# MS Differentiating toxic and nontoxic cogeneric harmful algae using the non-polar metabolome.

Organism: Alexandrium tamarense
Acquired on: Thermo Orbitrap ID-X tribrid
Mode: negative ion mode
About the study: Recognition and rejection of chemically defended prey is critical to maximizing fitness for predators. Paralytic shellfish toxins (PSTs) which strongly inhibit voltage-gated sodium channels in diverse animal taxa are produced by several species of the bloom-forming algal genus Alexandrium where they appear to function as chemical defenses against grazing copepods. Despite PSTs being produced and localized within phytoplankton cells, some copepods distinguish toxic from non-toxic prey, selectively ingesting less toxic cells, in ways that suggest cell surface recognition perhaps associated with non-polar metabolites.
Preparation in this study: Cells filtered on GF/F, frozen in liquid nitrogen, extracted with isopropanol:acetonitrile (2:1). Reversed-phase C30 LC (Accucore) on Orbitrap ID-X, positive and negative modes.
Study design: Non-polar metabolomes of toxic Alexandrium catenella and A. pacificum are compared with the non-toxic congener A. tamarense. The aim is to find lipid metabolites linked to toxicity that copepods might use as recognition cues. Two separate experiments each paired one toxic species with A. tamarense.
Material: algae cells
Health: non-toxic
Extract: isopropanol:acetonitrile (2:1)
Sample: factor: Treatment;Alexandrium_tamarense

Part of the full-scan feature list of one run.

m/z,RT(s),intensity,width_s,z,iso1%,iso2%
331.095,53,1.9e5,8,-,-,-
291.124,53,1.9e5,8,-,-,-
187.098,53,1.4e5,8,-,-,-
357.155,53,1.4e5,8,-,-,-
715.326,53,1.4e5,5,-,-,-
347.150,53,1.4e5,8,-,-,-
381.155,53,1.3e5,8,-,-,-
697.315,53,1.2e5,7,-,-,-
761.295,53,1.2e5,5,-,-,-
395.171,53,1.2e5,8,-,-,-
255.124,53,1.2e5,9,-,-,-
213.113,53,1.1e5,8,-,-,-
299.150,53,1.1e5,8,-,-,-
251.129,53,1.1e5,9,-,-,-
271.109,53,1.1e5,4,-,-,-
359.163,53,1.1e5,9,-,-,-
321.171,53,1.1e5,12,-,-,-
407.103,53,1.0e5,8,-,-,-
255.114,53,1.0e5,4,-,-,-
493.209,53,1.0e5,10,-,-,-
713.310,53,1.0e5,6,-,-,-
337.129,53,9.9e4,8,-,-,-
435.180,53,9.8e4,6,-,-,-
329.124,53,9.2e4,4,-,-,-
469.185,53,8.9e4,4,-,-,-
225.113,53,8.2e4,8,-,-,-
291.101,53,8.0e4,7,-,-,-
561.247,53,8.0e4,9,-,-,-
437.182,53,7.5e4,8,-,-,-
725.354,53,4.4e5,14,1,41,17
431.172,53,2.6e5,9,1,27,-
293.140,53,2.4e5,7,-,-,-
320.099,53,1.9e5,6,-,-,-
463.175,53,1.8e5,7,-,-,-
367.176,53,1.8e5,11,-,-,-
705.328,53,1.5e5,6,-,-,-
386.103,53,1.4e5,7,-,-,-
1522.999,53,1.4e5,7,1,136,-
733.329,53,1.3e5,8,-,-,-
397.187,53,1.2e5,8,-,-,-
275.129,53,1.2e5,8,-,-,-
405.192,53,1.1e5,8,-,-,-
219.846,53,9.5e4,11,-,-,-
515.207,53,9.2e4,6,-,-,-
453.190,53,9.0e4,6,-,-,-
375.181,53,8.4e4,9,-,-,-
393.192,53,8.3e4,7,-,-,-
458.186,53,7.8e4,5,-,-,-
242.177,54,3.6e5,7,-,-,-
283.119,54,2.3e5,6,-,-,-
739.334,54,1.7e5,14,-,-,-
439.174,54,1.7e5,7,-,-,-
167.834,54,1.7e5,10,-,-,-
569.260,54,1.6e5,8,-,-,-
223.098,54,1.5e5,8,-,-,-
1079.747,54,1.4e5,6,-,-,-
237.114,54,1.3e5,9,-,-,-
348.110,54,1.2e5,6,-,-,-
371.186,54,1.2e5,9,-,-,-
341.160,54,1.2e5,9,-,-,-
435.203,54,1.2e5,6,-,-,-
377.160,54,1.1e5,10,-,-,-
433.187,54,1.0e5,7,-,-,-
360.153,54,9.5e4,7,-,-,-
589.286,54,9.5e4,9,-,-,-
199.098,54,8.2e4,5,-,-,-
411.166,54,8.0e4,5,-,-,-
307.155,54,7.6e4,11,-,-,-
257.820,54,3.1e5,7,-,-,-
255.823,54,2.5e5,8,-,-,-
243.124,54,1.9e5,7,-,-,-
677.333,54,1.7e5,9,-,-,-
273.125,54,1.7e5,6,-,-,-
209.085,54,1.6e5,7,-,-,-
221.118,54,1.2e5,10,-,-,-
465.214,54,1.0e5,13,-,-,-
509.165,54,1.0e5,9,-,-,-
331.155,54,9.8e4,7,-,-,-
751.339,54,9.7e4,8,-,-,-
699.331,54,9.3e4,8,-,-,-
265.145,54,8.8e4,7,-,-,-
709.453,54,8.7e4,5,-,-,-
381.192,54,8.4e4,11,-,-,-
1009.705,54,8.2e4,4,-,-,-
425.176,55,2.0e5,8,-,-,-
708.347,55,1.7e5,19,-,-,-
267.124,55,1.4e5,12,-,-,-
529.140,55,1.3e5,5,-,-,-
246.960,55,1.2e5,16,-,-,-
377.124,55,9.7e4,4,-,-,-
409.187,55,9.5e4,7,-,-,-
259.817,55,7.9e4,7,-,-,-
475.219,55,2.7e5,6,-,-,-
415.161,55,2.5e5,8,-,-,-
483.149,55,2.0e5,8,-,-,-
735.345,55,1.4e5,8,-,-,-
442.183,55,1.3e5,9,-,-,-
513.145,55,1.2e5,6,-,-,-
439.198,55,1.1e5,11,-,-,-
701.174,55,1.1e5,14,-,-,-
1080.751,55,9.4e4,7,-,-,-
174.829,55,9.4e4,7,-,-,-
287.104,55,9.2e4,4,-,-,-
589.195,55,8.6e4,6,-,-,-
479.229,55,8.3e4,8,-,-,-
333.171,55,8.2e4,15,-,-,-
723.339,56,3.1e5,18,1,63,-
571.275,56,2.6e5,11,1,33,-
755.329,56,1.7e5,19,-,-,-
467.154,56,1.5e5,8,-,-,-
397.111,56,1.3e5,9,-,-,-
441.177,56,1.3e5,7,-,-,-
163.897,56,1.2e5,13,-,-,-
156.981,56,1.2e5,13,-,-,-
226.995,56,1.0e5,45,-,-,-
555.153,56,8.3e4,5,-,-,-
277.112,56,7.6e4,3,-,-,-
707.344,57,3.9e5,20,-,-,-
1067.703,57,3.1e5,4,1,62,29
159.975,57,2.5e5,39,-,-,-
269.122,57,2.1e5,6,-,-,-
1572.061,57,1.6e5,7,-,-,-
173.436,57,9.5e4,6,-,-,-
301.120,57,1.6e5,8,-,-,-
739.370,57,1.2e5,19,-,-,-
517.191,57,8.6e4,5,-,-,-
510.110,58,3.0e5,6,1,21,-
221.082,58,2.9e5,7,-,-,-
587.271,58,1.4e5,11,-,-,-
975.488,58,1.3e5,6,1,55,-
433.208,58,1.1e5,7,-,-,-
543.207,58,1.1e5,6,-,-,-
808.027,58,7.7e4,3,-,-,-
1017.507,58,7.7e4,10,-,-,-
464.119,58,2.3e5,6,-,-,-
501.196,58,2.2e5,7,1,27,-
526.340,58,1.9e5,9,1,29,-
1571.056,58,1.6e5,6,-,-,-
573.291,58,1.6e5,9,-,-,-
360.130,58,1.3e5,7,-,-,-
309.171,58,1.3e5,16,-,-,-
756.332,58,9.5e4,7,-,-,-
547.187,58,9.5e4,7,-,-,-
374.154,58,7.9e4,8,-,-,-
375.217,58,7.5e4,15,-,-,-
235.134,59,1.6e5,6,-,-,-
282.135,59,1.2e5,6,-,-,-
1573.063,59,9.8e4,6,-,-,-
1093.762,59,9.7e4,10,-,-,-
1001.512,59,8.6e4,11,1,70,-
305.176,59,1.2e5,9,-,-,-
249.153,59,1.1e5,6,-,-,-
311.187,59,8.1e4,8,-,-,-
572.344,60,3.0e5,8,1,36,-
632.365,60,2.6e5,6,1,44,-
327.145,60,2.6e5,13,-,-,-
640.331,60,2.3e5,6,1,35,-
361.123,60,2.2e5,6,-,-,-
415.176,60,1.2e5,12,-,-,-
340.140,60,1.1e5,11,-,-,-
452.212,60,9.4e4,6,-,-,-
1127.723,60,1.9e5,4,1,72,-
263.129,60,1.5e5,17,-,-,-
729.435,60,1.2e5,6,1,56,-
1081.718,60,1.0e5,5,1,59,-
659.322,60,1.0e5,19,-,-,-
672.269,60,8.1e4,6,-,-,-
285.117,60,7.8e4,8,-,-,-
683.429,61,3.6e5,13,1,46,36
182.987,61,1.1e5,8,-,-,-
719.406,61,1.0e5,8,1,58,70
1101.708,61,9.5e4,3,1,46,-
939.512,61,8.1e4,10,-,-,-
437.143,62,3.5e5,7,1,19,-
462.964,62,3.2e5,7,1,14,-
566.188,62,1.9e5,8,-,-,-
244.986,62,8.0e4,14,-,-,-
418.974,62,1.7e5,6,-,-,-
323.150,62,1.6e5,17,-,-,-
483.133,62,1.0e5,7,-,-,-
807.436,62,9.6e4,9,1,56,-
193.087,62,9.4e4,13,-,-,-
622.359,63,1.9e5,15,1,41,-
717.169,63,1.1e5,7,1,35,-
297.125,64,2.8e5,8,1,24,-
534.229,64,1.4e5,8,1,27,-
1009.705,64,1.2e5,4,1,49,-
638.354,64,1.3e5,15,-,-,-
351.181,65,2.2e5,10,-,-,-
1115.715,65,1.4e5,5,-,-,-
173.436,65,8.1e4,6,-,-,-
1103.679,65,7.5e4,9,1,60,-
173.926,65,1.9e5,28,-,-,-
1115.705,65,1.9e5,11,1,90,25
407.169,65,1.4e5,7,1,29,29
493.318,65,1.1e5,8,-,-,-
236.106,65,9.7e4,8,-,-,-
667.309,65,8.5e4,9,-,-,-
420.251,65,8.2e4,8,-,-,-
387.286,65,7.7e4,7,-,-,-
